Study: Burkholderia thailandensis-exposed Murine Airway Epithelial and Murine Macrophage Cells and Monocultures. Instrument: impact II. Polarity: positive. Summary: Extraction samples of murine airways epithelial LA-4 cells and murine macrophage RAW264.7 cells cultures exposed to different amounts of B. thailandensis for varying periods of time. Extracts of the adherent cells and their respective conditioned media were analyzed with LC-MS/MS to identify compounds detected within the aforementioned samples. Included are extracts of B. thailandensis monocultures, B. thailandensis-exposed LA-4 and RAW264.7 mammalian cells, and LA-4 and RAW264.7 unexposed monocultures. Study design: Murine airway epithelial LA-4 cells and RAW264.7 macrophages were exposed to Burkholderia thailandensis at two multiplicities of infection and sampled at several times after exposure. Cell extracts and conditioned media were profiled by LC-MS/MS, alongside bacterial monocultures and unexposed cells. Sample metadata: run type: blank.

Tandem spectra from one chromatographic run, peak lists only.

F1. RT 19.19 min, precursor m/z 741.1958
73.047 37
147.066 43
149.046 28
207.033 13
221.085 35
225.044 12
239.096 15
267.000 8
281.051 100
299.062 55
326.967 10
341.019 25
344.977 8
355.070 24
359.029 17
415.037 10
429.089 34
503.107 48

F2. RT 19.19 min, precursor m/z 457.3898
118.999 10
121.014 100
137.009 52
153.004 26
171.014 11
205.108 15
223.119 9
391.306 6
457.390 17

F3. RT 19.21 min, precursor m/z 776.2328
73.047 41
147.066 17
149.046 14
207.033 16
223.064 56
225.044 11
267.000 44
281.052 64
285.011 26
297.083 19
299.063 33
341.018 44
355.070 100
359.029 23
371.101 91
429.089 15
445.120 41
503.107 13

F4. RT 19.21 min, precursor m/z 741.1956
73.047 37
147.066 44
149.046 30
207.033 15
221.085 35
225.044 12
239.096 13
266.999 8
281.051 100
299.062 56
326.966 11
341.018 26
344.978 8
355.070 23
359.029 18
415.037 9
429.089 36
503.107 49

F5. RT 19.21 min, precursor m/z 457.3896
118.999 9
121.014 100
137.009 56
153.004 22
171.015 12
205.108 13
223.119 9
373.296 4
391.306 6
457.388 17

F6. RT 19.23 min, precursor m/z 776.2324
73.047 41
147.066 17
149.046 16
207.033 16
223.064 57
267.000 41
281.052 65
285.011 24
297.083 18
299.063 32
341.019 42
355.071 100
356.071 29
359.029 22
371.101 87
429.089 14
445.120 36
503.108 13

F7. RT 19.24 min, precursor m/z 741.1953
73.047 37
147.066 46
149.045 31
207.033 13
221.085 34
225.044 13
239.096 14
267.000 9
281.051 100
299.062 56
326.967 12
341.018 27
344.977 8
355.070 23
359.029 18
415.037 10
429.089 36
503.107 47

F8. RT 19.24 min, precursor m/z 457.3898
118.999 10
121.014 100
137.009 58
153.004 23
155.020 8
171.015 11
205.108 14
223.119 10
391.307 6
457.389 17

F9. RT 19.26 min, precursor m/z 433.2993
164.986 52
179.002 100
180.981 30
194.997 46
197.012 21
198.992 8
210.992 12
213.007 12
214.987 6
229.002 11
249.080 4
263.096 4
433.298 67

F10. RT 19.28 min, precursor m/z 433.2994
164.986 56
179.002 100
180.981 30
194.997 44
197.012 20
198.992 9
210.991 13
213.007 12
214.987 7
229.002 11
249.080 5
263.095 5
433.298 70

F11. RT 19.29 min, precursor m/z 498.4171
121.014 100
137.009 51
153.004 22
171.015 12
205.109 5
457.388 25
475.400 34

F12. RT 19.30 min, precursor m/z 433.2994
164.986 56
179.002 100
180.981 32
194.997 48
197.012 23
198.992 9
210.992 14
213.008 14
214.987 6
229.003 11
263.096 5
433.299 69

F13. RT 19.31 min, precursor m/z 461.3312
121.014 5
123.012 13
139.007 9
179.003 6
193.017 75
207.033 42
209.013 35
211.028 50
225.044 63
227.023 42
461.330 100

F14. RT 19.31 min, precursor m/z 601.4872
164.986 45
179.002 100
180.981 27
194.996 52
197.012 27
198.992 11
210.992 16
213.008 16
214.986 9
223.065 6
229.002 15
249.080 5
267.092 4
293.143 8
363.221 7
601.485 86

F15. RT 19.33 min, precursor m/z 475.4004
121.014 100
137.009 59
153.004 22
171.015 11
239.113 4
457.388 15
475.400 19

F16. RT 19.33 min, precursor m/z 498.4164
121.014 100
137.009 60
153.004 25
171.014 12
205.108 6
223.119 5
254.248 5
457.388 27
475.399 32

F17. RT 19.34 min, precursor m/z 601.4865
164.986 43
179.002 100
180.981 26
194.997 50
197.012 27
198.992 10
210.992 14
213.008 18
214.987 9
223.065 9
229.002 17
249.080 5
267.090 5
293.144 10
363.223 7
601.485 85

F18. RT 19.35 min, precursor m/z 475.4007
118.999 10
121.014 100
137.009 65
153.004 25
171.015 11
205.108 4
457.389 16
475.399 22

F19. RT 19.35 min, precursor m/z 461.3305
123.012 9
139.007 5
179.001 7
193.017 87
207.033 48
209.012 40
211.028 50
225.044 70
227.024 41
461.329 100

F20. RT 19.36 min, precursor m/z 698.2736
73.047 62
143.126 17
193.017 22
207.033 27
223.064 89
225.044 28
267.001 33
281.052 40
285.010 29
293.143 100
297.083 21
299.063 32
355.071 63
359.030 16
371.102 96
425.148 21
441.180 85
445.120 24

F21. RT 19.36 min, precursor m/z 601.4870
164.986 47
179.002 100
180.981 29
194.997 51
197.012 27
198.992 9
210.992 18
213.007 21
223.064 11
229.002 18
249.080 6
267.090 5
293.143 11
363.222 9
601.485 90

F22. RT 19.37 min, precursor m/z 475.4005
118.999 10
121.014 100
137.009 66
153.004 26
171.014 12
205.109 6
457.389 19
475.400 26

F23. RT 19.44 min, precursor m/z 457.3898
118.999 10
121.014 100
137.009 53
153.004 20
171.015 9
205.108 11
223.119 7
391.306 5
457.389 11

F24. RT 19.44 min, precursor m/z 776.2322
73.047 45
147.067 16
149.046 17
207.033 18
223.064 64
225.044 15
267.000 37
281.052 60
285.010 30
297.083 24
299.062 42
341.018 38
355.070 94
359.029 27
371.102 100
429.089 15
445.121 43
503.108 14

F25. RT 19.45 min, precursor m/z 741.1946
73.048 44
147.067 45
149.046 39
207.034 15
221.085 39
225.044 17
239.095 20
267.000 8
281.052 100
299.062 70
326.967 12
341.018 26
344.978 9
355.071 29
359.030 25
415.038 9
429.090 35
503.107 53

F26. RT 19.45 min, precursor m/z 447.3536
121.014 15
149.024 100
167.035 18

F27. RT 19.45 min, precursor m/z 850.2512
73.048 22
147.067 9
149.046 9
207.033 9
223.065 36
267.000 22
281.052 29
285.011 21
297.084 10
299.063 25
341.019 26
355.071 100
359.030 23
371.102 65
429.089 10
445.120 30
519.139 5
850.249 15

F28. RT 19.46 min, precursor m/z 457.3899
118.999 11
121.014 100
123.012 4
137.009 54
153.004 18
155.020 5
171.015 8
205.108 11
223.119 6
457.390 10

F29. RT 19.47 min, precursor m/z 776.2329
73.047 51
147.067 16
149.046 21
207.033 19
223.065 70
225.044 18
267.000 38
281.052 59
285.011 31
293.143 13
297.083 22
299.064 43
341.019 34
355.071 99
359.030 27
371.102 100
445.120 38
503.108 14

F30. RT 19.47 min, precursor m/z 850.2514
73.047 28
147.066 11
149.046 9
207.033 8
223.065 34
225.045 7
267.000 22
281.052 34
285.011 18
297.083 12
299.063 25
341.018 27
355.071 100
359.029 21
371.102 57
429.090 9
445.121 28
850.251 13

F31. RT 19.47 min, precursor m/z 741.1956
73.048 60
147.066 52
149.046 46
167.057 12
207.033 20
221.085 43
225.043 19
239.096 24
281.052 100
299.063 84
326.967 11
341.019 29
344.977 11
355.071 25
359.029 22
415.036 11
429.089 39
503.108 53

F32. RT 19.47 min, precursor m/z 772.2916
73.048 78
143.126 26
207.034 25
223.064 100
225.044 29
267.001 41
281.052 57
285.011 32
293.143 85
297.083 32
299.062 46
341.018 36
355.071 94
359.029 36
371.102 96
441.180 57
445.121 47
515.199 28

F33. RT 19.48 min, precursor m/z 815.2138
73.048 26
147.066 20
149.046 16
207.033 7
221.085 35
225.044 8
239.096 17
267.000 11
281.052 34
285.010 13
295.104 5
299.062 25
341.019 7
355.071 100
359.029 8
429.089 10
503.108 10
577.126 5

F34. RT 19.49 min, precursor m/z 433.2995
164.986 52
179.002 100
180.981 29
194.997 45
197.012 21
210.992 14
213.007 14
214.987 8
229.002 13
263.096 4
433.298 68

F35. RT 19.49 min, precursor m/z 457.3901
118.999 9
121.014 100
137.009 56
153.004 21
155.020 8
171.014 11
205.108 20
221.103 6
223.119 11
239.113 5
391.307 7
457.390 16

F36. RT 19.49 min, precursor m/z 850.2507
73.048 23
147.066 11
149.046 9
207.033 8
223.064 34
225.044 7
267.000 25
281.052 35
285.010 17
297.083 12
299.063 22
341.018 29
355.070 100
359.029 20
371.101 65
429.088 10
445.120 30
850.249 16

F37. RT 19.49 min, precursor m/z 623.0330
269.938 10
287.948 6
289.944 12
291.939 9
311.947 7
331.954 21
351.961 14
353.956 7
393.971 33
395.967 6
413.978 21
415.973 18
455.988 23
475.994 28
477.989 37
540.006 67
558.016 24
623.032 100

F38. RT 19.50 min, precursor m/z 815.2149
73.047 27
147.066 20
149.046 17
207.033 8
221.085 33
225.044 8
239.096 16
267.000 14
281.051 36
285.011 13
295.104 5
299.062 26
341.019 9
355.070 100
359.029 7
429.089 11
503.108 10
577.127 5

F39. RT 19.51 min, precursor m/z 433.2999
164.986 52
179.001 100
180.981 33
194.997 46
197.012 23
198.992 10
210.991 14
213.007 15
214.986 9
229.002 13
263.096 4
281.107 4
433.298 70

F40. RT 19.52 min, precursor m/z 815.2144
73.047 28
147.066 22
149.046 18
207.033 10
221.085 37
225.044 9
239.096 17
267.000 14
281.052 38
285.011 12
295.104 5
299.062 27
341.018 10
355.070 100
359.030 7
415.037 5
429.089 10
503.108 10

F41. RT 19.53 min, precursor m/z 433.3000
164.986 56
179.002 100
180.981 35
194.997 48
197.012 27
210.992 15
213.007 15
214.986 9
229.002 15
249.080 4
263.095 5
433.299 70

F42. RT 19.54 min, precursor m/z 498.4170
118.999 6
121.014 100
137.009 50
153.004 21
171.015 12
205.108 11
223.119 6
457.388 24
475.400 30

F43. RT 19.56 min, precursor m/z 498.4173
118.999 7
121.014 100
137.009 51
153.004 18
155.020 5
171.015 8
205.108 8
457.388 13
475.399 17

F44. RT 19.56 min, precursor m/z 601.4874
164.986 44
179.002 100
180.981 29
194.997 56
197.012 29
198.992 11
210.992 16
213.007 19
214.987 10
229.002 18
249.080 6
267.091 5
601.486 86

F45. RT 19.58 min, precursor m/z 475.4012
118.999 9
121.014 100
137.009 57
153.004 19
171.014 9
205.108 7
221.103 4
223.119 5
457.389 14
475.400 20

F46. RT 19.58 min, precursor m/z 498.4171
118.999 6
121.014 100
137.009 55
153.004 24
171.015 12
205.108 11
223.119 7
457.389 22
475.400 30

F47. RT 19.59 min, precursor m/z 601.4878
164.986 46
179.002 100
180.981 28
194.997 48
197.013 26
210.992 14
213.008 20
214.987 10
229.002 16
249.080 6
267.092 4
601.485 92

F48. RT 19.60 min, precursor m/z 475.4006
118.999 8
121.014 100
137.009 56
153.004 20
171.015 9
205.108 7
223.119 5
457.389 15
475.400 20

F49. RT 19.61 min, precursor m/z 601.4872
164.986 43
179.002 100
180.981 30
194.997 54
197.013 24
210.992 18
213.008 19
229.003 16
249.080 6
267.092 5
601.486 85

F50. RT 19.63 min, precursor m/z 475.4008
118.999 8
121.014 100
137.009 58
153.004 20
171.015 8
205.108 9
223.119 5
457.389 15
475.401 21

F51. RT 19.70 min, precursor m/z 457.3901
104.983 5
118.999 11
121.014 100
122.015 13
137.009 55
153.004 19
155.020 4
171.015 7
205.108 15
221.103 4
223.119 8
391.307 5
457.389 11

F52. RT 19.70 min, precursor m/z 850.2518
73.047 23
147.066 12
149.045 10
207.033 8
223.064 33
225.044 7
267.000 25
281.052 36
285.010 19
297.083 12
299.063 23
341.018 30
355.070 100
359.029 22
371.102 65
429.090 10
445.120 29
850.250 14

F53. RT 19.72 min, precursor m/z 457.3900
104.983 6
118.999 12
121.014 100
122.015 13
123.011 5
137.009 55
153.004 19
155.020 5
171.015 7
205.108 13
223.119 6
391.307 4
457.389 11

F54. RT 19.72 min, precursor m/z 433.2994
164.986 56
179.002 100
180.981 31
182.997 5
194.997 47
197.013 23
198.992 16
213.008 22
229.002 20
433.299 99

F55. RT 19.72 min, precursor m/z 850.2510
73.048 25
147.066 9
149.046 10
207.033 7
223.064 35
225.044 7
267.000 26
281.052 36
285.011 18
297.083 12
299.063 24
341.019 27
355.070 100
359.030 21
371.102 65
429.089 11
445.121 28
850.250 16

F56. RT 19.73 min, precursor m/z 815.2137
73.047 31
149.046 18
207.032 9
221.085 37
225.044 9
239.096 21
267.000 14
281.052 34
285.011 13
299.062 30
341.019 9
355.070 100
359.029 8
415.037 5
429.089 12
503.108 9
577.126 5

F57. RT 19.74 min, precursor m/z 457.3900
104.983 5
118.999 10
121.014 100
122.015 12
123.011 4
137.009 56
153.004 18
155.020 5
171.015 8
205.108 15
221.103 4
223.118 8
391.305 6
457.389 14

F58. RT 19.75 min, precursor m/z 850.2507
73.048 24
147.066 11
149.046 9
207.033 8
223.064 34
225.044 7
267.000 24
281.052 35
285.011 15
297.083 11
299.062 25
341.018 30
355.070 100
359.029 21
371.102 65
429.089 10
445.120 29
850.249 14

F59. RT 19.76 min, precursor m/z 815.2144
73.048 28
147.066 22
149.045 21
221.085 38
225.044 10
239.096 20
267.000 13
281.052 34
285.011 13
295.105 5
299.063 25
341.019 8
355.070 100
429.090 10
503.108 14
577.128 5

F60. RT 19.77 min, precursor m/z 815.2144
73.048 30
149.046 20
221.085 38
239.095 25
267.000 15
281.051 39
285.010 15
295.105 6
299.063 33
341.018 9
355.070 100
415.038 5
429.089 11
503.108 12
577.127 5

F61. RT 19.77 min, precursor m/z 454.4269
121.014 100
137.009 59
153.005 23
205.108 17
223.119 10
239.114 4
254.249 6
452.519 14

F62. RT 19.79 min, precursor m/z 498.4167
118.999 7
121.014 100
122.015 11
123.011 5
137.009 54
153.004 18
155.019 4
171.015 8
205.109 5
457.389 20
475.400 24

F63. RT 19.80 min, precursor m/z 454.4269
121.014 100
137.009 56
153.004 22
205.108 14
223.119 9
239.114 4
254.249 5
452.520 14

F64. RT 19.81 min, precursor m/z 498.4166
118.999 7
121.014 100
122.015 12
137.009 53
153.004 18
155.020 5
171.015 7
205.108 5
457.389 18
475.400 23

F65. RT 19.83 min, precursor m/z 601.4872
164.986 57
179.002 100
180.981 33
194.997 56
197.012 24
198.991 7
210.991 14
213.007 12
214.987 5
229.002 11
249.080 7
601.485 16

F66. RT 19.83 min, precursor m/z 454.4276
121.014 100
137.009 60
153.004 27
205.108 16
223.119 7
239.115 4
452.519 10

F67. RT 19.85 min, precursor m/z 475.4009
118.999 7
121.014 100
122.014 10
137.009 52
153.004 20
155.019 5
171.015 7
457.389 16
475.400 20

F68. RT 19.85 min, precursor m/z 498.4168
118.999 7
121.014 100
137.009 51
153.004 21
171.015 10
205.108 6
457.389 27
475.399 36

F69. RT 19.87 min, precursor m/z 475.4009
118.999 8
121.014 100
137.009 54
153.004 20
155.020 5
171.015 9
457.390 19
475.401 26

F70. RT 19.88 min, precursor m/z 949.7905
121.014 37
137.010 18
179.002 4
205.108 39
223.118 21
239.114 11
391.307 19
457.390 65
475.399 100
601.486 18
769.672 17
913.769 9

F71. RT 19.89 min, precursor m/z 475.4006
118.999 8
121.014 100
137.009 52
153.004 19
171.015 8
457.390 17
475.400 21

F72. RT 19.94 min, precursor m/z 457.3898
104.983 5
118.999 11
121.014 100
122.015 11
137.009 55
153.004 19
155.020 5
171.015 6
205.108 11
223.119 5
391.306 5
457.389 13

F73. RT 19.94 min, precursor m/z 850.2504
73.048 23
147.066 11
149.046 9
207.033 8
221.085 5
223.064 33
267.000 26
281.052 37
285.010 16
297.083 10
299.062 21
341.019 31
355.070 100
359.030 20
371.102 63
429.090 10
445.121 29
850.251 13

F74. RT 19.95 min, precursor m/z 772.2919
73.048 83
143.126 34
223.064 99
225.044 30
267.036 34
281.052 54
285.011 28
293.142 100
297.084 34
299.063 44
341.019 37
355.070 95
359.030 31
371.102 92
425.149 29
441.179 80
445.121 47
515.199 37
